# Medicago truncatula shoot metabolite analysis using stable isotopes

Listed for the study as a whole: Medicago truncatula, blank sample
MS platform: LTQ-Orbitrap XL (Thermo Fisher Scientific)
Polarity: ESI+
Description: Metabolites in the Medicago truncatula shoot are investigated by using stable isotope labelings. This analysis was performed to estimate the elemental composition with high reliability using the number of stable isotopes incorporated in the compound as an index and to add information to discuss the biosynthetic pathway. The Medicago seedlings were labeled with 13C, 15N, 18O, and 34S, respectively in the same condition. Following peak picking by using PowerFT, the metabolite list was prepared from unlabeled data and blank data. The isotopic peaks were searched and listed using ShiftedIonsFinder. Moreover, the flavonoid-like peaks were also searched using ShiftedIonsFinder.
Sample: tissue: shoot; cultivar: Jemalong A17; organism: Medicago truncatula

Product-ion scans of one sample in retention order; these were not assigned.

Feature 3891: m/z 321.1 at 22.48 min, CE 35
#mz	rel. int. [%]
182.0	100.0
302.9	49.5
304.2	3.9

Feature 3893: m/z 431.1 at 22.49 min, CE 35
#mz	rel. int. [%]
255.2	100.0
256.1	14.7

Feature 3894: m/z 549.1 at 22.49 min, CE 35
#mz	rel. int. [%]
301.2	100.0

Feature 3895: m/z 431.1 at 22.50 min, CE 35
#mz	rel. int. [%]
255.2	44.0
256.1	100.0

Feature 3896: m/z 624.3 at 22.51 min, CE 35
#mz	rel. int. [%]
191.2	23.0
209.3	54.8
227.3	18.7
269.2	18.1
345.1	19.0
376.1	30.4
395.2	14.3
421.2	24.7
439.1	78.5
445.3	15.3
447.4	37.0
457.0	96.0
474.8	20.8
571.4	15.2
589.1	23.3
605.4	17.4
606.4	100.0
607.1	27.0

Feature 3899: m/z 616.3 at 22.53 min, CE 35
#mz	rel. int. [%]
243.1	4.6
258.9	7.7
273.0	7.2
277.1	4.2
291.1	4.2
295.1	19.7
303.0	6.4
309.0	18.1
320.9	51.3
338.8	100.0
435.0	9.2
453.0	18.0
470.2	10.1
470.8	44.9

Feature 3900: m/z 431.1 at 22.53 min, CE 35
#mz	rel. int. [%]
255.2	100.0

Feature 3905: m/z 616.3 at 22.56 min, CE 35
#mz	rel. int. [%]
240.9	3.1
259.0	9.9
273.0	9.8
277.0	5.1
290.8	4.9
295.0	22.7
303.0	6.8
308.9	17.7
320.1	7.4
321.0	50.0
338.9	100.0
434.9	5.5
452.4	3.4
453.0	12.6
469.9	4.0
470.7	45.6

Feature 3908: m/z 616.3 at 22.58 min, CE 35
#mz	rel. int. [%]
259.0	10.6
273.0	11.9
295.1	28.5
296.0	11.9
308.9	12.1
310.1	10.9
320.2	10.9
321.0	47.7
322.0	40.3
338.9	100.0
340.1	62.9
452.8	9.6
453.9	18.0
455.4	9.8
470.8	23.1
471.9	50.7
557.3	9.5
599.3	26.8

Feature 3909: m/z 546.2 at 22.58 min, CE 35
#mz	rel. int. [%]
389.2	100.0
390.1	6.6
514.3	3.9

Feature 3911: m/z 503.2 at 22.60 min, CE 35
#mz	rel. int. [%]
191.1	30.8
209.0	100.0
311.2	4.0
323.1	11.9
340.9	10.8
370.9	96.0
485.1	6.1

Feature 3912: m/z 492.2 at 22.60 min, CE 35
#mz	rel. int. [%]
171.2	5.2
173.3	17.4
191.2	43.7
209.2	97.7
226.5	3.3
227.2	27.8
231.1	5.6
353.3	10.7
395.1	5.9
421.2	20.0
429.2	22.6
430.4	20.8
439.1	53.8
456.5	24.0
457.2	100.0
473.5	7.3
474.4	33.3
475.1	21.5

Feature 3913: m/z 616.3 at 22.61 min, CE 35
#mz	rel. int. [%]
259.1	7.3
273.0	7.9
277.0	6.0
291.0	8.8
294.9	30.3
303.1	5.8
309.1	20.6
320.9	83.7
338.4	17.8
339.1	100.0
435.0	9.5
453.1	16.9
470.2	15.5
470.9	42.1
555.3	6.7
580.7	5.1
597.5	6.4
598.3	6.5

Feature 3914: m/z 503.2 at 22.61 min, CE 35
#mz	rel. int. [%]
191.2	34.6
208.6	8.4
209.2	100.0
255.2	12.8
256.2	4.4
311.3	5.9
323.2	21.9
324.3	6.4
341.0	18.1
370.9	98.7
372.1	4.5
427.4	4.4
441.1	4.5
459.3	6.5
460.4	6.6
472.2	7.2
485.2	30.3
486.2	10.3

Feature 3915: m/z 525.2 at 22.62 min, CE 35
#mz	rel. int. [%]
245.1	3.8
275.1	18.9
317.2	5.0
333.2	55.5
335.1	73.9
393.3	100.0
394.5	4.2
507.2	3.5

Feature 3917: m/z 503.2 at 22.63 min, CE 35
#mz	rel. int. [%]
191.2	36.8
208.5	8.8
209.1	100.0
311.2	4.3
323.1	12.0
341.0	10.0
352.9	4.8
370.3	9.0
371.0	93.8
485.0	5.7

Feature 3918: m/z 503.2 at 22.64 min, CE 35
#mz	rel. int. [%]
191.1	26.2
209.0	96.7
255.2	7.2
311.2	7.4
323.1	22.8
340.9	14.1
352.9	3.3
370.9	100.0
459.4	3.1
485.1	25.1
486.3	4.0

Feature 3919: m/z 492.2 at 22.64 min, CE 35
#mz	rel. int. [%]
173.3	8.6
191.1	24.4
209.2	45.8
227.1	18.2
347.2	9.3
348.3	7.3
353.2	11.1
421.1	10.2
429.3	100.0
430.4	64.0
431.4	7.8
439.2	30.8
456.4	9.2
457.1	63.4
460.3	5.2
473.2	11.2
474.3	33.0
475.1	15.5

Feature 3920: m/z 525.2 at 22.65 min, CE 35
#mz	rel. int. [%]
245.3	3.5
275.2	22.4
333.1	58.5
334.3	4.1
335.2	75.4
393.3	100.0
394.3	5.5

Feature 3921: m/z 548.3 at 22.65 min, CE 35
#mz	rel. int. [%]
209.1	8.5
371.1	12.5
503.0	100.0
530.2	3.1

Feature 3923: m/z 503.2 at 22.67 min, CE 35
#mz	rel. int. [%]
191.1	29.3
209.1	100.0
311.2	3.5
323.2	10.6
341.1	8.6
353.0	3.4
370.5	20.8
371.1	74.6
485.0	7.3

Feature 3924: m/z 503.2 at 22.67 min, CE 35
#mz	rel. int. [%]
191.1	35.1
192.2	14.2
208.9	89.6
210.2	44.6
255.3	24.3
312.3	23.0
323.1	29.7
324.3	24.0
341.1	23.5
371.0	100.0
372.0	46.0
454.3	16.0
458.3	15.4
459.4	46.1
460.3	19.6
472.2	52.4
485.3	72.6
486.3	40.0

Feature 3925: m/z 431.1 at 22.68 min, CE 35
#mz	rel. int. [%]
255.1	100.0

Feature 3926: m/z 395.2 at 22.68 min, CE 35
#mz	rel. int. [%]
127.1	4.6
129.1	10.0
146.9	19.7
231.0	15.6
249.1	14.8
333.1	4.0
341.0	7.0
359.0	13.7
363.1	4.6
376.4	20.8
377.1	100.0

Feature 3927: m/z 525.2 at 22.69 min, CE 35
#mz	rel. int. [%]
245.2	3.4
275.3	17.5
317.4	3.9
333.2	55.1
335.2	69.3
370.2	4.3
393.3	100.0
394.3	6.3
492.2	3.3
493.3	3.8
507.3	6.4

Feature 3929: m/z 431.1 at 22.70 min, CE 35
#mz	rel. int. [%]
255.2	100.0
256.1	13.8

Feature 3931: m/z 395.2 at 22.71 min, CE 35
#mz	rel. int. [%]
127.1	3.7
129.1	5.6
147.1	9.6
231.1	14.7
249.1	16.4
333.2	3.0
341.0	5.3
359.1	9.3
377.0	100.0

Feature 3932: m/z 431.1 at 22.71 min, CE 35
#mz	rel. int. [%]
255.2	81.3
256.2	100.0

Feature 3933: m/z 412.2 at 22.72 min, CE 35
#mz	rel. int. [%]
317.2	3.9
352.2	3.5
367.1	38.1
376.6	5.8
377.3	7.9
380.3	5.9
389.4	3.8
394.4	46.2
395.0	100.0
396.2	7.3
403.5	3.2

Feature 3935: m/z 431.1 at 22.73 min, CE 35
#mz	rel. int. [%]
255.1	100.0
256.1	14.2

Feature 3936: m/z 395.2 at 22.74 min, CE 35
#mz	rel. int. [%]
127.0	3.6
129.2	3.6
147.1	6.2
231.0	16.5
249.1	16.2
333.3	3.4
341.1	5.3
359.1	8.1
377.0	100.0

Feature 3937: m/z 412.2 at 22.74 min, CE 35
#mz	rel. int. [%]
367.1	23.1
377.1	7.4
394.4	12.5
395.0	100.0

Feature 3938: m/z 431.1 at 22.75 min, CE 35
#mz	rel. int. [%]
255.2	46.9
256.2	100.0

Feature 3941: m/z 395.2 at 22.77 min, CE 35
#mz	rel. int. [%]
127.1	3.4
129.2	3.9
147.0	6.3
231.1	20.1
249.2	19.0
333.2	3.7
340.9	6.9
358.5	3.2
359.1	9.4
376.9	100.0

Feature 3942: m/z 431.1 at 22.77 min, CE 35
#mz	rel. int. [%]
255.1	100.0

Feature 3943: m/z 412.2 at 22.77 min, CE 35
#mz	rel. int. [%]
248.9	10.7
366.5	3.0
367.3	18.9
376.4	4.2
377.1	7.1
394.2	17.3
394.9	100.0

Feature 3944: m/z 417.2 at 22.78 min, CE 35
#mz	rel. int. [%]
227.2	5.3
331.3	7.1
355.3	3.0
373.3	100.0

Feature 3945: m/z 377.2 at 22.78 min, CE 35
#mz	rel. int. [%]
109.0	4.2
127.1	30.7
129.1	4.5
187.1	5.5
213.0	3.6
231.0	100.0
237.0	8.6
248.9	19.9
297.2	9.6
315.2	5.5
323.2	11.1
333.3	4.9
340.9	40.8
345.1	22.9
358.3	6.9
359.0	39.6

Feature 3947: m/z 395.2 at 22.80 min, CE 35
#mz	rel. int. [%]
129.1	4.0
146.9	5.7
231.0	19.7
249.1	17.8
333.1	3.7
340.9	7.6
359.1	10.8
377.0	100.0

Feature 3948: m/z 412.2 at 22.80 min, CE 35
#mz	rel. int. [%]
231.1	4.1
249.1	11.1
367.2	13.8
377.1	8.9
394.3	18.7
395.0	100.0

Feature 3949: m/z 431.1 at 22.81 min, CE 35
#mz	rel. int. [%]
255.2	100.0

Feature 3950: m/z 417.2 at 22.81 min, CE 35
#mz	rel. int. [%]
227.2	5.0
331.4	7.9
373.3	100.0

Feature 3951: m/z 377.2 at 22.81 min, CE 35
#mz	rel. int. [%]
127.0	29.4
129.1	4.6
187.1	6.3
231.0	100.0
237.1	6.9
249.1	15.9
297.3	10.6
315.2	3.6
323.2	12.4
333.2	5.2
340.9	37.4
345.3	22.4
358.2	4.8
359.0	41.1

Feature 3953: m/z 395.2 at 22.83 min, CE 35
#mz	rel. int. [%]
127.1	4.1
129.0	4.0
147.0	6.0
231.0	24.3
249.1	21.1
333.2	4.8
341.0	8.7
351.2	5.2
359.2	13.3
376.5	18.7
377.1	100.0

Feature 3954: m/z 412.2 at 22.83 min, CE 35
#mz	rel. int. [%]
145.0	4.6
231.0	10.3
248.9	50.7
326.2	4.3
366.9	22.9
368.2	5.1
376.5	3.3
377.1	7.8
394.4	30.5
395.0	100.0

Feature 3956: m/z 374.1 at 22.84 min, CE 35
#mz	rel. int. [%]
127.0	34.8
145.1	4.3
171.2	7.0
189.0	5.4
194.9	12.2
199.1	9.1
217.1	23.0
230.5	5.8
231.2	20.8
235.1	7.4
248.3	10.7
249.1	15.1
266.1	6.9
303.1	14.4
320.2	7.8
321.0	52.8
338.4	20.2
339.1	100.0

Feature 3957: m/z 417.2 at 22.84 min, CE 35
#mz	rel. int. [%]
227.1	5.1
331.4	7.3
355.4	3.0
373.2	100.0

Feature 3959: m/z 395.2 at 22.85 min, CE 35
#mz	rel. int. [%]
127.0	3.2
129.1	4.0
147.0	5.2
231.0	21.7
249.0	17.4
333.2	3.1
340.9	8.3
351.2	8.9
359.0	10.7
376.9	100.0

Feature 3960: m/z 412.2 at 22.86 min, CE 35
#mz	rel. int. [%]
145.0	6.7
231.0	19.8
249.0	84.2
326.1	7.0
359.3	3.1
366.4	7.0
367.0	31.4
368.2	4.3
376.9	14.3
393.2	3.5
394.4	26.7
395.0	100.0
403.2	3.2

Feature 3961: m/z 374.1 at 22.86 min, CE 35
#mz	rel. int. [%]
127.0	41.2
145.1	5.3
171.2	8.0
175.1	4.0
189.0	4.9
195.0	10.2
199.1	12.4
217.0	22.9
231.1	24.5
235.0	10.0
248.3	11.3
249.2	17.0
266.1	7.5
303.2	17.9
320.5	7.9
321.1	56.3
338.4	23.0
339.1	100.0

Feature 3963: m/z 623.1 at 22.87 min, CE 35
#mz	rel. int. [%]
271.1	100.0
447.1	21.2

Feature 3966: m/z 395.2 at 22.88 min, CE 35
#mz	rel. int. [%]
127.1	3.7
129.0	3.6
147.0	5.4
231.0	19.4
249.2	13.9
309.2	7.0
333.2	3.7
340.9	8.7
351.2	46.4
358.9	13.3
376.4	17.9
377.1	100.0

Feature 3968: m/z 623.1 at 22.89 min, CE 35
#mz	rel. int. [%]
271.1	100.0
447.1	22.0

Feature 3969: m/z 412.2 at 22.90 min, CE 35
#mz	rel. int. [%]
127.0	4.9
145.1	8.2
231.2	14.7
249.1	100.0
299.3	3.6
325.3	5.1
326.2	5.9
366.3	6.9
366.9	32.6
368.1	5.6
377.0	6.3
394.1	13.8
394.9	68.6
403.5	3.6

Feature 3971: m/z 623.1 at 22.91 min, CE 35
#mz	rel. int. [%]
271.1	100.0
272.2	12.9
447.2	21.9
448.2	4.4

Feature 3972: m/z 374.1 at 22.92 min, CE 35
#mz	rel. int. [%]
127.1	33.4
171.2	6.7
194.9	13.8
199.2	12.5
217.2	19.7
230.6	6.5
231.2	19.8
235.1	11.5
248.2	10.2
249.2	16.2
266.2	8.6
303.1	14.2
320.3	8.1
321.1	53.0
328.3	6.6
338.4	15.8
339.0	100.0
356.2	6.2

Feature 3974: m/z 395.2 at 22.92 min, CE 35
#mz	rel. int. [%]
127.1	3.1
129.0	4.5
147.0	5.2
231.0	19.7
249.1	14.6
309.2	11.7
333.2	4.5
340.7	4.1
341.3	3.0
351.1	73.0
359.0	13.6
363.3	3.9
368.7	3.9
377.0	100.0

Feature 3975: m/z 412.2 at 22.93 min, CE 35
#mz	rel. int. [%]
127.1	4.9
145.1	10.1
231.1	24.2
248.9	100.0
281.2	3.5
299.2	7.8
324.4	3.1
326.2	5.8
366.4	16.3
367.0	29.2
368.2	7.3
376.4	4.5
377.0	9.6
393.7	6.8
394.3	18.9
395.0	60.4
396.3	3.1
403.1	3.9

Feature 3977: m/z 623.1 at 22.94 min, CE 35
#mz	rel. int. [%]
271.2	100.0
272.1	14.7
447.2	22.5
448.3	3.6

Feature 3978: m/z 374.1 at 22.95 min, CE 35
#mz	rel. int. [%]
127.1	33.7
189.1	7.1
195.1	9.5
199.1	12.2
217.2	23.8
231.0	26.9
235.2	9.0
248.2	14.0
249.1	17.6
266.2	10.4
303.0	12.7
320.4	9.7
321.0	54.0
328.3	12.1
338.5	23.0
339.1	100.0
355.2	8.2
356.3	13.3

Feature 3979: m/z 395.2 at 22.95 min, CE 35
#mz	rel. int. [%]
127.1	3.1
129.1	4.4
147.1	4.3
231.0	13.1
248.9	13.4
309.3	9.2
331.3	3.7
333.1	5.0
335.1	3.0
341.2	6.3
349.4	4.4
351.1	60.8
359.1	9.3
363.3	5.3
368.6	4.2
376.9	100.0

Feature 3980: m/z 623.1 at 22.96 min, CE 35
#mz	rel. int. [%]
271.1	100.0
272.2	90.9
447.1	12.7
448.1	29.3

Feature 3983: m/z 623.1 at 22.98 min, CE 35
#mz	rel. int. [%]
271.2	100.0
272.1	14.4
447.2	22.2
448.2	3.7

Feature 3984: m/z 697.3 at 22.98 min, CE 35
#mz	rel. int. [%]
345.2	7.2
449.3	3.6
528.2	26.5
535.1	18.2
539.5	7.2
540.4	4.0
557.4	7.3
629.1	3.8
630.1	4.9
644.0	3.6
647.1	12.4
661.2	17.0
662.2	100.0
664.2	24.1
665.2	34.5
678.4	10.7
679.3	41.0
680.3	4.4

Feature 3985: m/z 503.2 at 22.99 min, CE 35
#mz	rel. int. [%]
191.2	52.9
209.0	100.0
255.3	28.0
297.3	5.7
327.3	6.1
340.9	15.9
367.2	11.0
371.0	89.2
417.2	5.9
427.4	5.7
441.1	8.0
457.1	20.4
458.4	8.0
459.3	20.9
470.0	7.1
484.2	13.8
485.2	58.3
493.5	6.6

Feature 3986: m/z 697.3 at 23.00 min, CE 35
#mz	rel. int. [%]
491.3	12.7
528.4	19.7
529.3	21.6
536.2	21.1
540.2	12.9
541.2	15.4
599.7	23.7
630.4	8.0
647.5	10.5
648.4	10.5
654.4	26.0
662.2	30.9
663.2	37.6
665.3	34.8
666.3	38.4
679.3	32.5
680.2	100.0
681.4	7.9

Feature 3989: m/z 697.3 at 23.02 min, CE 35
#mz	rel. int. [%]
313.2	3.7
345.1	8.6
661.5	11.2
662.2	100.0
663.2	5.0
664.2	3.4
678.6	3.1
679.2	5.3

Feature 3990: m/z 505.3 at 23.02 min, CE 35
#mz	rel. int. [%]
175.1	8.3
193.1	15.1
211.1	59.5
373.0	100.0

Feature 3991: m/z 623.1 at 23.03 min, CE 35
#mz	rel. int. [%]
271.2	100.0
447.1	21.8

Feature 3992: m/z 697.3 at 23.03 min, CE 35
#mz	rel. int. [%]
319.3	8.7
363.2	14.5
364.2	13.3
491.3	8.6
522.4	8.2
527.8	14.7
529.3	22.4
535.9	15.9
541.1	19.7
648.4	15.6
654.3	22.2
662.2	36.3
663.2	27.2
665.3	23.5
666.2	51.3
679.4	23.6
680.2	100.0
681.0	8.3

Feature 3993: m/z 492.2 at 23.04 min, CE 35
#mz	rel. int. [%]
171.2	22.4
175.2	17.7
191.2	21.6
209.2	100.0
227.0	59.0
368.2	15.5
369.3	15.9
421.2	18.0
439.1	55.9
446.1	25.2
447.3	22.3
448.3	15.6
456.3	16.1
457.0	65.4
460.1	30.1
473.4	12.8
474.2	57.6
475.0	47.4

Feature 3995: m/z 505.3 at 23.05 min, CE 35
#mz	rel. int. [%]
175.1	6.9
193.1	13.0
211.1	52.9
373.0	100.0

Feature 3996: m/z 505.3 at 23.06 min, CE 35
#mz	rel. int. [%]
175.2	7.6
176.2	15.3
193.2	18.9
194.3	12.5
211.2	88.2
212.3	38.8
343.1	13.7
344.1	14.3
373.0	100.0
374.2	92.7
437.1	8.5
460.1	9.2
461.2	13.9
462.3	9.4
473.3	10.1
487.2	21.4
488.2	22.1
490.0	7.1

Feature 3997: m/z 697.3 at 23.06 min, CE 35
#mz	rel. int. [%]
318.2	26.0
331.2	17.3
336.2	15.4
345.3	15.7
363.3	36.6
528.3	53.7
535.1	21.4
538.6	15.2
539.4	15.6
557.3	26.3
646.4	14.6
647.2	16.6
661.5	44.8
662.3	52.3
664.3	53.4
665.2	93.2
678.2	36.7
679.3	100.0
